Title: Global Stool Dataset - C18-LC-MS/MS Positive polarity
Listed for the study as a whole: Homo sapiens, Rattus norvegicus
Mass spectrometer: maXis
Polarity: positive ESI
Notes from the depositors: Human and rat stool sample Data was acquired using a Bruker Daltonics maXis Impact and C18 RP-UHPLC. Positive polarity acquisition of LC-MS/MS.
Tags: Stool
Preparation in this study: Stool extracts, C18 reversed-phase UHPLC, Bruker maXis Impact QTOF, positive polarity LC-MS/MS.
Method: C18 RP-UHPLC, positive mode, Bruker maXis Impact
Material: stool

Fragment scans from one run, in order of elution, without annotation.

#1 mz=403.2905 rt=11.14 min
peakList = [(403.2882, 100.00), (151.0793, 17.29), (191.1120, 12.62), (342.2884, 6.14), (303.1876, 6.03), (145.1010, 5.23), (325.1853, 5.06), (341.1862, 5.06), (401.2628, 4.89), (207.1220, 4.72), (295.2019, 4.49), (205.0588, 4.38), (141.0708, 4.32), (304.2927, 4.26), (161.0845, 4.21), (152.1180, 4.09), (311.1702, 4.09), (343.2739, 4.09)]

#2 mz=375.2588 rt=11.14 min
peakList = [(375.2576, 100.00), (121.1051, 26.71), (113.0630, 20.14), (245.2299, 15.81), (161.1400, 15.66), (177.0932, 14.27), (149.1312, 14.12), (129.0713, 12.87), (135.1147, 12.59), (322.1849, 11.75), (263.1518, 11.33), (215.1599, 11.19), (256.1725, 11.19), (341.1825, 11.19), (157.0508, 10.77), (127.0592, 10.35), (133.0708, 10.21), (196.1349, 10.21)]

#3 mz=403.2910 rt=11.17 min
peakList = [(403.2906, 100.00), (401.2714, 10.74), (151.0795, 7.85), (121.1058, 7.70), (343.2723, 7.33), (218.1591, 7.04), (343.3330, 5.78), (159.1243, 5.70), (140.0741, 5.55), (103.0279, 5.48), (277.2234, 5.48), (191.1109, 5.41), (138.1400, 5.33), (154.1021, 5.33), (383.2936, 5.33), (175.1197, 5.26), (119.0279, 5.18), (142.1212, 5.11)]

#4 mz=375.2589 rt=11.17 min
peakList = [(375.2596, 100.00), (131.0844, 25.95), (121.0709, 23.71), (119.0885, 21.97), (113.0611, 21.28), (135.1190, 20.59), (161.1326, 19.90), (159.1229, 16.26), (169.1041, 15.75), (171.1168, 14.36), (107.0504, 14.01), (142.0821, 13.84), (197.1497, 13.84), (117.0759, 13.49), (274.0783, 13.49), (145.0996, 13.15), (105.0708, 12.46), (110.0646, 12.46)]

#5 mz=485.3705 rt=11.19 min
peakList = [(485.3693, 100.00), (208.1015, 98.19), (162.0941, 56.74), (144.0838, 23.95), (120.0849, 18.10), (483.3615, 15.83), (134.1025, 13.64), (180.1059, 13.48), (107.0891, 10.31), (107.0518, 10.14), (326.2910, 8.69), (105.0712, 8.28), (482.3813, 7.55), (76.8984, 7.39), (335.2060, 7.23), (424.3637, 7.06), (328.2655, 6.74), (121.0664, 6.65)]

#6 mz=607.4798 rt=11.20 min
peakList = [(329.2135, 100.00), (170.1219, 70.56), (128.1105, 29.83), (216.1280, 24.68), (448.3888, 17.72), (283.2088, 13.75), (165.0947, 12.93), (245.1898, 12.79), (449.3910, 12.00), (330.2171, 9.79), (269.1916, 8.45), (273.1497, 8.45), (287.2014, 7.91), (607.4878, 7.69), (171.1241, 6.71), (227.1424, 5.95), (311.2046, 5.15), (231.1404, 4.99)]

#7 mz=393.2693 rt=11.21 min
peakList = [(393.2686, 100.00), (333.2477, 10.13), (303.1925, 10.05), (173.1386, 9.33), (315.3043, 8.85), (131.0914, 7.81), (121.1058, 7.50), (285.1775, 7.26), (119.1190, 6.86), (192.1443, 6.70), (96.0951, 6.62), (149.0265, 6.46), (374.3169, 6.30), (143.0891, 6.22), (108.0810, 6.14), (109.0684, 6.14), (168.9850, 5.74), (224.0974, 5.74)]

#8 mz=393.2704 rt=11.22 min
peakList = [(393.2691, 100.00), (333.2465, 24.69), (128.1097, 19.10), (145.1048, 11.96), (263.0878, 9.66), (154.1032, 8.67), (159.1230, 8.67), (137.0977, 8.34), (357.1713, 8.34), (110.0647, 8.23), (377.2432, 8.23), (187.1541, 8.01), (246.0965, 7.90), (91.0568, 7.57), (116.9874, 7.57), (173.1368, 7.57), (284.1001, 7.57), (135.1214, 7.46)]

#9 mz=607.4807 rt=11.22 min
peakList = [(329.2142, 100.00), (170.1214, 62.21), (128.1096, 33.74), (216.1261, 28.12), (448.3875, 22.25), (330.2165, 18.79), (283.2061, 13.55), (245.1897, 11.51), (607.4807, 10.64), (287.1986, 9.64), (166.0932, 7.24), (165.0946, 6.54), (449.3910, 6.11), (174.1160, 5.80), (132.1037, 5.74), (227.1432, 5.54), (273.1524, 5.44), (198.1151, 5.30)]

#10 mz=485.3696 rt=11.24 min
peakList = [(208.1013, 100.00), (162.0946, 75.78), (485.3701, 43.75), (209.1077, 23.54), (144.0841, 21.08), (120.0835, 16.26), (483.3667, 14.55), (300.2753, 11.91), (328.2693, 11.63), (303.1929, 11.34), (265.1586, 10.87), (114.0923, 10.21), (180.1069, 10.02), (166.0898, 9.83), (384.3008, 9.83), (314.2946, 9.17), (326.2969, 8.98), (343.1750, 8.98)]

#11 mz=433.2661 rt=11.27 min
peakList = [(433.2646, 100.00), (373.2407, 32.32), (192.0702, 28.52), (151.0788, 20.03), (194.0863, 12.02), (374.2465, 12.02), (385.3283, 10.38), (91.0569, 10.29), (146.1070, 10.02), (313.2137, 9.84), (431.3668, 9.75), (109.1043, 9.66), (193.0781, 9.56), (149.1348, 8.20), (302.2846, 8.11), (417.3243, 8.01), (255.2176, 7.92), (387.3130, 7.83)]

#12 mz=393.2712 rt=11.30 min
peakList = [(393.2690, 100.00), (333.2463, 21.52), (109.1018, 8.08), (135.1197, 5.26), (145.1026, 5.26), (126.0689, 4.38), (215.1838, 4.38), (105.0731, 4.24), (189.1502, 4.19), (93.0699, 4.09), (121.0775, 4.04), (121.1016, 3.99), (255.1974, 3.89), (113.9566, 3.85), (171.1211, 3.85), (199.1559, 3.70), (263.1848, 3.70), (191.1882, 3.65)]

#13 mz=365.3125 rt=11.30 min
peakList = [(135.1203, 100.00), (95.0877, 86.77), (121.1049, 86.77), (161.1343, 84.42), (245.2306, 72.07), (107.0890, 68.85), (133.1049, 67.68), (119.0893, 66.06), (109.1027, 63.96), (173.1357, 62.30), (147.1214, 53.03), (145.1048, 51.86), (137.1351, 51.42), (93.0735, 50.93), (159.1197, 49.54), (203.1835, 47.44), (105.0725, 47.22), (149.1367, 43.95)]

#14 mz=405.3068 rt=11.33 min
peakList = [(403.2898, 100.00), (405.3078, 73.29), (149.1360, 10.49), (279.2728, 8.51), (293.8517, 7.26), (377.2356, 7.17), (250.2111, 6.99), (157.0811, 6.72), (194.1998, 6.54), (314.9023, 6.54), (232.1795, 6.45), (403.3539, 6.45), (120.0865, 6.18), (288.2429, 6.09), (291.2610, 6.09), (145.0999, 6.00), (172.1314, 6.00), (105.0719, 5.91)]

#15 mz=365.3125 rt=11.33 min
peakList = [(135.1196, 100.00), (147.1204, 84.38), (121.1040, 75.24), (149.1354, 67.72), (161.1351, 64.75), (109.1036, 60.21), (105.0721, 59.42), (119.0890, 57.03), (95.0886, 54.44), (131.0896, 50.10), (285.2646, 47.92), (133.1033, 45.56), (91.0577, 42.38), (159.1173, 39.79), (175.1528, 37.62), (263.2067, 37.23), (107.0902, 36.43), (123.1175, 31.88)]

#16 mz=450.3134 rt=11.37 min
peakList = [(386.3129, 100.00), (174.1155, 85.89), (164.0755, 61.57), (128.1092, 38.70), (340.3076, 38.45), (387.3155, 36.99), (120.0841, 35.94), (342.3229, 29.47), (149.0277, 23.65), (134.0659, 18.10), (146.1231, 17.83), (301.2846, 15.72), (136.0804, 15.45), (262.1881, 14.27), (274.1908, 14.14), (132.0847, 14.00), (175.1186, 13.73), (118.0672, 13.61)]

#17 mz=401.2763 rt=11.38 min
peakList = [(401.2759, 100.00), (109.1035, 5.29), (107.0907, 5.15), (341.2489, 4.35), (109.0684, 4.07), (191.1459, 3.79), (361.2435, 3.72), (135.1205, 3.55), (163.1618, 3.31), (257.2383, 3.06), (149.1362, 3.03), (121.1034, 2.96), (124.0604, 2.82), (328.8857, 2.64), (133.1035, 2.61), (199.0641, 2.57), (95.0859, 2.54), (173.0902, 2.54)]

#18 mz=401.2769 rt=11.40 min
peakList = [(401.2755, 100.00), (95.0899, 7.68), (121.1045, 4.63), (330.2495, 4.55), (145.1039, 4.50), (105.0700, 4.30), (131.0875, 3.84), (149.1334, 3.75), (157.1112, 3.67), (161.1358, 3.59), (163.0640, 3.55), (351.2425, 3.50), (296.7317, 3.38), (111.1143, 3.30), (341.2477, 3.21), (357.2365, 3.21), (139.0085, 3.13), (123.1218, 3.09)]

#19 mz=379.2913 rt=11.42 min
peakList = [(379.2903, 100.00), (131.0883, 26.42), (113.0612, 25.17), (119.0879, 20.64), (107.0879, 16.82), (95.0890, 14.76), (129.0730, 13.21), (135.1211, 13.11), (149.1362, 13.11), (121.1034, 11.77), (117.0701, 11.46), (159.1192, 11.15), (311.1898, 11.04), (173.1355, 10.83), (161.1337, 10.73), (377.3040, 10.22), (132.0940, 10.11), (105.0722, 10.01)]

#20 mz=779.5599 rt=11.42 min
peakList = [(401.2760, 100.00), (402.2785, 22.18), (403.2896, 12.51)]

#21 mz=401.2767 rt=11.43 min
peakList = [(401.2751, 100.00), (341.2521, 8.49), (121.1030, 8.25), (95.0853, 8.12), (149.1366, 8.00), (161.1376, 7.88), (141.0691, 7.03), (120.0847, 6.90), (189.1259, 5.74), (189.0247, 5.50), (121.0646, 4.82), (137.1379, 4.64), (399.2854, 4.64), (111.1185, 4.52), (101.0505, 4.40), (164.1523, 4.40), (284.2784, 4.40), (100.0775, 4.34)]

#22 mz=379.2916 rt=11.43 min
peakList = [(379.2911, 100.00), (95.0495, 10.52), (95.0878, 9.03), (121.1022, 8.72), (245.2310, 8.22), (123.1211, 7.60), (145.1064, 7.60), (105.0716, 7.53), (137.1353, 7.35), (107.0880, 7.29), (305.2462, 7.22), (135.1201, 6.35), (159.1221, 5.98), (65.9615, 5.48), (175.1176, 5.48), (377.2929, 5.42), (129.0754, 5.29), (119.0868, 4.98)]

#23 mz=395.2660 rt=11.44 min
peakList = [(395.2646, 100.00), (393.2714, 36.23), (95.0499, 21.57), (145.1050, 18.12), (208.0623, 17.16), (119.0896, 16.85), (149.1366, 16.69), (147.1176, 16.54), (105.0725, 16.38), (135.1234, 15.43), (266.0923, 15.27), (177.1277, 14.01), (159.1201, 13.85), (137.1071, 13.70), (296.2185, 13.70), (355.2115, 13.54), (283.2371, 12.92), (203.1556, 12.76)]

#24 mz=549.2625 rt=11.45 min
peakList = [(549.2626, 100.00), (521.2662, 46.97), (522.2732, 14.37), (384.3314, 12.79), (493.2701, 8.46), (433.2106, 8.17), (449.2584, 6.98), (421.2487, 5.86), (161.1342, 4.71), (494.2830, 4.71), (494.2295, 4.62), (431.3588, 4.50), (503.2477, 4.42), (270.1314, 4.33), (362.2995, 4.25), (461.2076, 4.17), (166.0906, 4.13), (450.2483, 4.13)]

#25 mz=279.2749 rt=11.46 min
peakList = [(149.0257, 100.00), (91.0561, 17.86), (153.0273, 15.59), (161.1383, 15.06), (215.1213, 14.01), (228.1068, 12.78), (217.1951, 12.61), (235.0452, 12.26), (252.2534, 12.08), (126.1094, 11.91), (251.1623, 11.91), (252.1340, 11.91), (150.0294, 11.73), (192.1312, 11.56), (200.0920, 11.56), (229.1312, 11.56), (133.1090, 11.38), (186.0767, 11.38)]

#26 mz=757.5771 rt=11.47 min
peakList = [(401.2766, 100.00), (402.2799, 24.26), (379.2913, 13.92), (403.2829, 4.53)]

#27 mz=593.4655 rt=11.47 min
peakList = [(315.1989, 100.00), (156.1058, 50.73), (216.1288, 36.23), (316.2015, 19.90), (114.0936, 19.17), (170.1205, 16.89), (434.3714, 16.78), (231.1757, 15.20), (269.1908, 14.79), (273.1866, 14.00), (255.1750, 11.51), (373.1901, 9.81), (343.1736, 9.01), (174.1137, 8.62), (147.1200, 7.93), (157.1103, 7.93), (468.3560, 7.60), (438.3439, 7.37)]

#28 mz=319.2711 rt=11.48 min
peakList = [(113.0622, 100.00), (147.1207, 51.56), (121.1052, 43.43), (105.0724, 43.12), (95.0510, 38.60), (95.0897, 36.72), (109.1036, 36.57), (145.1062, 34.84), (159.1184, 33.74), (143.0874, 33.59), (117.0728, 33.45), (161.1368, 32.96), (119.0870, 31.57), (129.0702, 28.91), (133.1037, 28.27), (114.0673, 27.03), (163.1522, 24.38), (175.1523, 24.22)]

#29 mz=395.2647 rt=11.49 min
peakList = [(113.0621, 100.00), (95.0531, 44.17), (109.1054, 34.59), (105.0751, 29.74), (147.1189, 29.37), (107.0519, 26.22), (133.1080, 24.51), (95.0882, 22.57), (395.2602, 22.57), (93.0720, 21.00), (107.0881, 19.54), (375.2255, 19.42), (135.1201, 18.57), (161.1365, 17.83), (187.1555, 17.60), (108.0531, 16.63), (143.0864, 16.14), (157.1094, 15.89)]

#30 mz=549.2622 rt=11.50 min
peakList = [(549.2615, 100.00), (521.2700, 33.01), (522.2712, 17.92), (523.2823, 11.71), (449.2437, 9.55), (421.2520, 8.03), (524.2798, 6.85), (433.2122, 6.81), (167.1123, 6.42), (475.2211, 5.64), (447.2345, 5.60), (493.2675, 5.29), (370.3204, 4.86), (462.2186, 4.60), (154.0593, 4.51), (448.2398, 4.51), (398.2757, 4.29), (417.2414, 4.12)]
